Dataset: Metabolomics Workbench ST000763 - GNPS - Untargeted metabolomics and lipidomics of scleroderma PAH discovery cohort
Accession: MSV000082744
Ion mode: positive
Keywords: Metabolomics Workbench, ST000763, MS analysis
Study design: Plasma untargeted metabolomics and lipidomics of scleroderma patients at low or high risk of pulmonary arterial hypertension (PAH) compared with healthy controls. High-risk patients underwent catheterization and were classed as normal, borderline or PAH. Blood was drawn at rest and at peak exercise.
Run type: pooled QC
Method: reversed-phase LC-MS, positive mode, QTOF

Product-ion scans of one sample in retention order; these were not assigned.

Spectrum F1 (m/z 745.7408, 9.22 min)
88.113 54
687.567 2
745.742 100

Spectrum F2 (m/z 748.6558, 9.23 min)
88.113 36
89.114 3
236.234 6
264.268 12
369.357 6
451.377 8
451.396 4
453.390 3
474.472 5
475.391 16
491.410 8
502.494 10
547.467 5
561.491 8
573.498 4
575.493 14
589.528 8
641.627 3
680.620 100
681.630 3
682.637 8
686.614 5
686.632 9
688.623 9
730.708 51
731.609 5
731.635 9
731.731 3

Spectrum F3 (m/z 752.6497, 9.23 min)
74.099 5
88.113 11
361.278 1
711.376 1
752.659 100

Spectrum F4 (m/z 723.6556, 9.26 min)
59.063 41
88.113 100
264.265 5
268.294 4
339.287 7
340.297 6
423.352 5
424.371 5
450.386 5
618.662 3
636.667 37
660.664 15
663.445 17
664.633 4
665.659 4
678.671 8
688.616 10
688.642 16
706.630 8
721.361 9

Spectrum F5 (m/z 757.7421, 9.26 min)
100.113 20
184.070 7
282.271 2
337.237 8
337.253 3
338.245 7
370.349 2
398.297 1
669.541 3
697.589 35
740.531 2
757.738 100

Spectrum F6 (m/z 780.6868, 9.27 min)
88.114 2
102.129 10
146.983 1
184.076 3
221.048 2
222.045 2
223.045 3
392.289 1
462.276 1
474.318 2
474.343 1
475.329 8
549.487 14
551.503 3
575.494 2
597.481 5
640.638 1
661.689 1
693.579 1
718.558 1
721.468 7
727.627 4
744.461 1
745.620 27
762.642 1
763.623 2
763.643 3
780.679 100

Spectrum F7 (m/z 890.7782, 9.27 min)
261.221 6
573.485 16
575.502 6
576.510 6
577.515 27
590.487 3
591.490 6
592.495 7
593.500 7
599.502 23
601.520 4
603.530 4
616.495 6
617.500 9
837.728 7
855.742 90
873.749 8
890.774 100

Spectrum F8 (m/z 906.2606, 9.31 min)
147.065 1
207.032 1
221.084 4
266.999 1
281.051 5
295.103 1
341.018 6
355.070 14
369.123 1
400.984 1
415.037 1
429.088 21
489.055 1
503.107 2
651.143 1
889.231 2
906.256 100

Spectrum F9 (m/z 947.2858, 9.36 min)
59.063 4
605.539 1
791.565 1
887.590 3
913.715 1
947.285 100

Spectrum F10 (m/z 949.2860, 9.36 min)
59.062 4
88.111 1
889.589 6
903.730 1
913.411 1
949.279 100

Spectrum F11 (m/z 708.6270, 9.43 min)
203.174 1
277.215 4
295.224 11
367.338 2
369.350 31
371.372 1
411.367 2
663.444 2
663.568 4
667.233 1
673.592 1
691.691 2
708.624 100

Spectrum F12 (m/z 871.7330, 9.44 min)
277.218 3
577.513 8
589.480 8
615.492 15
784.590 3
854.733 1
871.724 100

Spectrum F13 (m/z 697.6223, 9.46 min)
59.063 6
88.114 1
89.122 1
147.114 1
151.072 1
161.130 2
167.068 2
189.164 1
229.187 1
294.218 2
311.208 1
369.351 8
370.363 10
381.356 2
400.352 1
400.369 1
413.270 1
433.349 3
433.368 3
580.538 3
582.545 20
599.515 2
662.625 2
697.618 100

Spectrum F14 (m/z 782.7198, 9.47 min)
88.113 32
184.072 100
551.495 13
551.519 5
599.493 15
723.480 8
723.498 10
747.615 27
765.603 10

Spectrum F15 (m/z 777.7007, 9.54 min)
88.114 10
264.268 13
265.273 7
479.406 5
480.411 12
502.496 8
503.404 9
503.501 11
504.410 14
506.423 4
521.449 3
553.507 3
554.514 3
575.502 17
576.505 49
759.736 100

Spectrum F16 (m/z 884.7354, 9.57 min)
88.114 2
102.128 2
313.273 1
549.485 2
563.464 1
571.471 1
573.484 22
575.500 22
577.515 9
587.465 1
597.481 2
599.500 5
600.496 1
601.518 5
603.533 1
611.467 2
613.479 1
625.520 2
849.696 2
867.701 13
884.735 100

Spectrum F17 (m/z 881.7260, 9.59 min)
59.063 3
575.499 2
576.525 1
587.509 2
603.472 1
780.676 1
796.648 23
821.595 2
821.668 2
823.676 2
837.613 1
845.644 2
845.677 1
846.784 1
863.578 1
864.672 1
864.710 1
878.906 1
881.723 100

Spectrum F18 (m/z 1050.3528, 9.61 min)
88.114 23
184.073 18
224.952 1
770.646 1
793.667 6
794.649 1
795.651 3
795.674 2
821.671 1
822.646 3
871.691 1
907.652 9
965.697 4
967.601 2
990.566 4
997.641 5
1006.580 2
1015.832 12
1032.880 4
1050.343 100

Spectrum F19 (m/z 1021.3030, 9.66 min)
59.062 3
59.073 1
921.671 7
1021.300 100

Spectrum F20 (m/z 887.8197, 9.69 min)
575.500 52
576.503 100
614.481 4
870.724 31

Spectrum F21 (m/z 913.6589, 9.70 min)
88.114 12
599.506 6
600.504 13
601.517 35
602.521 92
614.486 3
616.497 3
896.736 29
913.662 100

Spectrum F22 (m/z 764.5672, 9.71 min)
88.114 6
102.128 66
184.073 9
265.256 9
313.276 8
339.298 4
463.386 11
465.390 54
467.405 83
491.410 100
493.428 15
495.443 29
495.465 5
519.437 36
519.465 5
523.470 59
547.470 33
549.478 14
551.500 72
575.502 31
577.514 30
579.535 74
616.156 5
617.165 13
617.192 5
623.515 7
729.618 28
747.717 4

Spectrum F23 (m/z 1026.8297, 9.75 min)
88.114 3
403.356 2
417.365 2
427.354 2
429.372 50
430.381 7
445.365 29
446.375 6
939.723 2
1026.831 100

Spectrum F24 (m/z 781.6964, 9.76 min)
59.063 5
146.981 1
184.074 1
369.360 1
475.310 1
475.333 1
476.325 4
481.422 1
492.316 1
506.455 1
507.436 1
510.451 1
521.440 1
576.497 2
578.513 1
579.517 2
580.529 5
597.463 1
598.478 4
722.470 2
722.490 1
728.612 1
746.623 16
763.641 1
763.679 1
764.627 2
771.650 5
781.697 100

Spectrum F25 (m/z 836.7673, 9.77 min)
88.114 34
523.470 2
549.487 9
551.502 2
563.464 1
575.506 1
577.517 22
605.549 3
819.703 1
836.762 100

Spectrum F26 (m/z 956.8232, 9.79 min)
635.505 3
798.665 11
871.674 4
874.693 100
898.694 12
939.754 5
947.723 3

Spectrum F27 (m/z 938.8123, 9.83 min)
88.114 12
575.509 1
577.516 3
601.518 5
603.538 4
615.493 1
623.501 2
625.517 3
627.532 16
629.547 2
639.492 1
651.534 1
903.738 1
921.750 6
935.786 1
938.803 100

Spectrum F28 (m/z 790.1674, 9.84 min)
184.073 36
493.437 46
517.435 37
549.476 21
551.508 14
577.527 21
605.554 100

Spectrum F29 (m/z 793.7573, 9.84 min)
263.236 4
264.238 3
492.411 5
493.424 17
494.427 27
495.439 61
496.443 95
519.440 55
520.443 98
521.454 9
522.458 18
524.472 3
547.470 16
548.473 38
549.485 4
550.489 9
575.501 39
576.505 100
577.517 7
578.519 18
603.535 3
604.536 12
776.679 6

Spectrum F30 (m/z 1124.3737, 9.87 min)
88.114 63
411.392 5
823.676 7
923.718 12
1064.585 4
1124.387 100

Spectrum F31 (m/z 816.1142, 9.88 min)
184.075 100
516.508 9
519.442 18
543.445 9
577.529 66

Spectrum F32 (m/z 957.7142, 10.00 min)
102.129 4
875.707 100
899.709 4
957.713 41

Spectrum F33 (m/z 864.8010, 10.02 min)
88.113 28
549.485 3
551.504 1
575.500 1
577.518 20
591.499 1
605.547 2
864.792 100

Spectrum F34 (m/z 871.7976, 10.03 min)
243.210 8
244.214 4
261.221 14
262.224 6
263.237 4
313.273 10
314.277 5
337.274 8
338.277 5
549.485 4
550.490 7
571.471 11
572.474 21
573.485 47
574.488 74
575.500 71
576.503 100
577.517 8
578.520 16
597.485 50
598.488 84
599.502 14
600.504 31
601.516 4
602.520 9
836.718 18
854.727 97
868.969 5

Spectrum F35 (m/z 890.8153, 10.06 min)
88.113 42
575.501 9
577.516 10
603.533 17
873.749 2
887.965 1
890.808 100

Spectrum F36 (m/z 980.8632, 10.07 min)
102.128 21
291.233 1
429.372 1
430.383 2
445.367 2
503.466 1
655.486 1
927.782 1
945.783 1
963.722 7
980.856 100

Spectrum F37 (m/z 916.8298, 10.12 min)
88.113 56
601.517 5
603.534 14
899.763 2
913.892 2
916.827 100

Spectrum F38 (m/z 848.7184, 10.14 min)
263.237 3
547.469 15
548.474 43
549.481 70
550.489 91
551.493 93
552.505 8
553.509 8
573.485 22
574.489 75
575.494 100
576.504 64
577.508 72
578.522 8
579.523 7
601.518 9
602.519 35
603.523 48
605.539 4
813.722 8
831.731 35
846.051 4

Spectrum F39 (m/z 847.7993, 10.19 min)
261.221 6
313.273 7
314.277 4
547.471 11
548.474 21
549.487 22
550.490 39
551.502 35
552.506 64
573.487 49
574.490 100
575.502 19
576.505 40
577.515 6
578.520 13
601.516 5
602.521 14
604.536 7
812.716 10
830.728 27

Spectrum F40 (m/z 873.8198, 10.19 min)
261.221 7
262.224 3
263.236 9
264.240 4
313.273 6
337.274 4
573.485 36
574.488 53
575.499 75
576.502 100
577.516 31
578.518 46
599.499 64
600.503 93
601.517 19
602.517 37
604.535 3
838.733 18
856.741 99
870.981 6

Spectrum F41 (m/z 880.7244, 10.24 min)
102.129 10
577.514 1
623.488 1
624.496 1
880.733 100

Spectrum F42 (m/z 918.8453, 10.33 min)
88.114 49
603.533 1
612.885 2
613.890 30
614.895 16
918.842 100

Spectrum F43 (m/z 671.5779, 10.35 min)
135.115 4
197.129 3
245.148 4
303.231 2
369.348 16
383.290 4
671.580 100

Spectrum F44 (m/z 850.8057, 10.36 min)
549.484 8
550.488 21
551.496 36
552.505 48
553.508 48
575.502 24
576.504 85
577.508 100
578.519 15
579.523 17
604.535 5
605.537 7
833.750 5

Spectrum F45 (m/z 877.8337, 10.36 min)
264.240 3
575.501 13
576.506 52
577.509 94
578.515 100
579.523 81
580.527 63
601.517 11
602.521 50
603.524 93
604.527 83
605.540 6
606.541 6
842.757 5
860.767 29

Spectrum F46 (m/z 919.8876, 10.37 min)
88.113 4
613.891 45
614.894 100
615.898 54

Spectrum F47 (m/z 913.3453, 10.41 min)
591.534 5
592.536 5
607.854 9
608.860 85
609.866 100
610.872 86
611.878 59
612.884 36
613.889 16
894.862 8
895.867 13
896.775 3

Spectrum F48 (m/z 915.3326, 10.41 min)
609.866 5
610.872 50
611.879 54
612.885 34
613.892 13
614.891 2
915.331 100

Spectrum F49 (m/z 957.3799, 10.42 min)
59.064 31
74.098 100
88.115 20
100.114 45
101.114 28
102.128 34
603.519 67
603.546 24
626.520 19
627.530 19
674.528 25
675.526 73
894.877 35
939.821 24
940.771 74
950.774 30
953.729 18
954.699 24
954.752 30

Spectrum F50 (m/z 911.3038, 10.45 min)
537.489 2
551.509 4
563.487 1
575.503 3
577.515 9
589.519 2
599.499 8
601.513 15
602.510 2
603.530 12
605.547 7
606.850 19
607.852 22
608.860 18
609.855 12
610.874 7
611.880 3
612.884 3
613.891 1
625.536 2
627.531 9
628.540 2
629.541 1
637.540 2
865.758 3
883.765 7
900.811 6
911.303 100

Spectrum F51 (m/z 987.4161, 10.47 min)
88.114 15
102.129 6
116.145 7
829.740 4
882.857 2
882.888 3
900.879 4
905.755 65
929.743 4
987.419 100
